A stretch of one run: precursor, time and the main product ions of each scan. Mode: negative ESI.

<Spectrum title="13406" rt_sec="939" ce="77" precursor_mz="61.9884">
<mass_to_charge>45.994 61.988</mass_to_charge>
<abundance>6 100</abundance>
</Spectrum>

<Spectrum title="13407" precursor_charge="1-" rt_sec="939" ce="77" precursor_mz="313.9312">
<mass_to_charge>61.988 81.033 114.880 268.776</mass_to_charge>
<abundance>100 12 12 13</abundance>
</Spectrum>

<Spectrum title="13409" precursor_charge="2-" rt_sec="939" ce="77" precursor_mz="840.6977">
<mass_to_charge>152.996 223.314 228.404 378.097 592.357 660.366 790.694</mass_to_charge>
<abundance>81 67 61 65 64 76 100</abundance>
</Spectrum>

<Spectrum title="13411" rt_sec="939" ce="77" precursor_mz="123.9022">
<mass_to_charge>41.494 57.760 92.324 101.928 105.487 123.902</mass_to_charge>
<abundance>7 9 8 8 7 100</abundance>
</Spectrum>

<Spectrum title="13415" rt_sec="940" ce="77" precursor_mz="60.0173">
<mass_to_charge>60.017</mass_to_charge>
<abundance>100</abundance>
</Spectrum>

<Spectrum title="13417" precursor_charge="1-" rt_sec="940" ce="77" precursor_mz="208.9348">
<mass_to_charge>47.931 106.922 180.216</mass_to_charge>
<abundance>74 79 100</abundance>
</Spectrum>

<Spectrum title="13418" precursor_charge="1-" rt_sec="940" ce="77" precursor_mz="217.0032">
<mass_to_charge>59.014 73.593 82.491 127.506 144.697 174.992 217.004</mass_to_charge>
<abundance>100 4 5 5 6 28 8</abundance>
</Spectrum>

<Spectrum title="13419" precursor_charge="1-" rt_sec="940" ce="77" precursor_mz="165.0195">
<mass_to_charge>121.030</mass_to_charge>
<abundance>100</abundance>
</Spectrum>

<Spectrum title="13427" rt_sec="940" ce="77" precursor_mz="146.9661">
<mass_to_charge>42.071 61.988 73.045 95.026 109.147 112.032 146.968</mass_to_charge>
<abundance>6 100 5 5 5 5 6</abundance>
</Spectrum>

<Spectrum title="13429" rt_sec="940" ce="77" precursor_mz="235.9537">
<mass_to_charge>59.014 61.989 82.919 94.899</mass_to_charge>
<abundance>100 60 64 70</abundance>
</Spectrum>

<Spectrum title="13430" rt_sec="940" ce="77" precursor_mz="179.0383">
<mass_to_charge>48.683 55.569 81.771 92.217 95.267 149.473 162.401</mass_to_charge>
<abundance>79 80 83 90 94 96 100</abundance>
</Spectrum>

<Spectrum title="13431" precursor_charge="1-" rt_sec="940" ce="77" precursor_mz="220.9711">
<mass_to_charge>54.483 55.236 58.226 77.158 77.376 89.561 91.007 102.530 178.984</mass_to_charge>
<abundance>36 29 38 40 34 33 41 40 100</abundance>
</Spectrum>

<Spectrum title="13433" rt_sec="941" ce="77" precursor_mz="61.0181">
<mass_to_charge>61.018</mass_to_charge>
<abundance>100</abundance>
</Spectrum>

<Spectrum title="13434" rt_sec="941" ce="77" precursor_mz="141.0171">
<mass_to_charge>59.014</mass_to_charge>
<abundance>100</abundance>
</Spectrum>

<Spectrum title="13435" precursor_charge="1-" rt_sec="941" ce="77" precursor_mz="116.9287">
<mass_to_charge>47.062 73.030 99.926 116.929</mass_to_charge>
<abundance>2 10 41 100</abundance>
</Spectrum>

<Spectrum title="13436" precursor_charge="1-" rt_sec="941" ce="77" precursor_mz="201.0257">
<mass_to_charge>59.014 80.074 157.036 201.025</mass_to_charge>
<abundance>100 5 7 6</abundance>
</Spectrum>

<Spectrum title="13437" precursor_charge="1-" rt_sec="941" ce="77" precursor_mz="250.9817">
<mass_to_charge>58.871 62.999 81.431 94.143 109.431 118.777 141.169</mass_to_charge>
<abundance>91 92 97 100 80 83 95</abundance>
</Spectrum>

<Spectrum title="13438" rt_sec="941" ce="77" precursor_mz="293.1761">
<mass_to_charge>83.979 133.984 181.841 220.146 221.028 221.155 236.105 274.880</mass_to_charge>
<abundance>7 7 9 43 7 100 59 17</abundance>
</Spectrum>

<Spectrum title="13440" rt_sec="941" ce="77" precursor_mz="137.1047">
<mass_to_charge>76.970 94.981 99.926 124.092 137.105</mass_to_charge>
<abundance>17 23 18 15 100</abundance>
</Spectrum>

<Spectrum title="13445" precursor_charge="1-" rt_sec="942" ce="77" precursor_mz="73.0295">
<mass_to_charge>73.030</mass_to_charge>
<abundance>100</abundance>
</Spectrum>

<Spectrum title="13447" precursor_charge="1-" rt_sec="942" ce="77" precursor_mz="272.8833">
<mass_to_charge>72.497 76.630 99.926 116.929</mass_to_charge>
<abundance>8 8 42 100</abundance>
</Spectrum>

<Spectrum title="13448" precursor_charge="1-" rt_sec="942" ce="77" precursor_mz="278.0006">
<mass_to_charge>61.989 62.558 92.441 127.624 129.791 139.946 152.702</mass_to_charge>
<abundance>100 69 72 80 67 73 75</abundance>
</Spectrum>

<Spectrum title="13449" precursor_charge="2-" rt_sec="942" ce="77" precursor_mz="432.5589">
<mass_to_charge>134.048 303.576 480.566 604.106 758.560 845.642</mass_to_charge>
<abundance>100 85 94 86 91 86</abundance>
</Spectrum>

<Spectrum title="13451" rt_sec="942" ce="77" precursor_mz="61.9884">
<mass_to_charge>45.994 61.988</mass_to_charge>
<abundance>6 100</abundance>
</Spectrum>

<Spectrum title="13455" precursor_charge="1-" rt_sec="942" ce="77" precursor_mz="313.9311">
<mass_to_charge>60.421 61.988 71.754 123.729 194.980 231.221</mass_to_charge>
<abundance>16 100 14 15 16 14</abundance>
</Spectrum>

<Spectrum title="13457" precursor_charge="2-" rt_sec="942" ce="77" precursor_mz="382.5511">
<mass_to_charge>90.924 134.048 157.428 213.949 419.044</mass_to_charge>
<abundance>29 100 34 37 41</abundance>
</Spectrum>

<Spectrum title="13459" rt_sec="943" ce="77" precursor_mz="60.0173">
<mass_to_charge>60.017</mass_to_charge>
<abundance>100</abundance>
</Spectrum>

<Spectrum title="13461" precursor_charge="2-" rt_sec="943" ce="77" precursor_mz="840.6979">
<mass_to_charge>171.008 510.797 535.514 551.610 658.190 740.430</mass_to_charge>
<abundance>87 85 85 100 78 85</abundance>
</Spectrum>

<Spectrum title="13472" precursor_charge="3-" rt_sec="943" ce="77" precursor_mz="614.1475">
<mass_to_charge>152.996 253.509 540.795 541.129 580.807 620.252 1180.457</mass_to_charge>
<abundance>85 61 94 100 79 67 62</abundance>
</Spectrum>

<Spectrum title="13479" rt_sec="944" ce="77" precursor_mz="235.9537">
<mass_to_charge>50.061 59.014 80.966 103.867</mass_to_charge>
<abundance>41 100 46 47</abundance>
</Spectrum>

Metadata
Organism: Escherichia coli
MS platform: Thermo Orbitrap Exploris 240
Preparation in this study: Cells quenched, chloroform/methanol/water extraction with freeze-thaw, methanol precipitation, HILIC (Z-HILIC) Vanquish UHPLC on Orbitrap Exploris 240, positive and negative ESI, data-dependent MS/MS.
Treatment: untreated growth control
Time: 2 h
Material: bacterial cell pellet
Strain: clinical isolate
Run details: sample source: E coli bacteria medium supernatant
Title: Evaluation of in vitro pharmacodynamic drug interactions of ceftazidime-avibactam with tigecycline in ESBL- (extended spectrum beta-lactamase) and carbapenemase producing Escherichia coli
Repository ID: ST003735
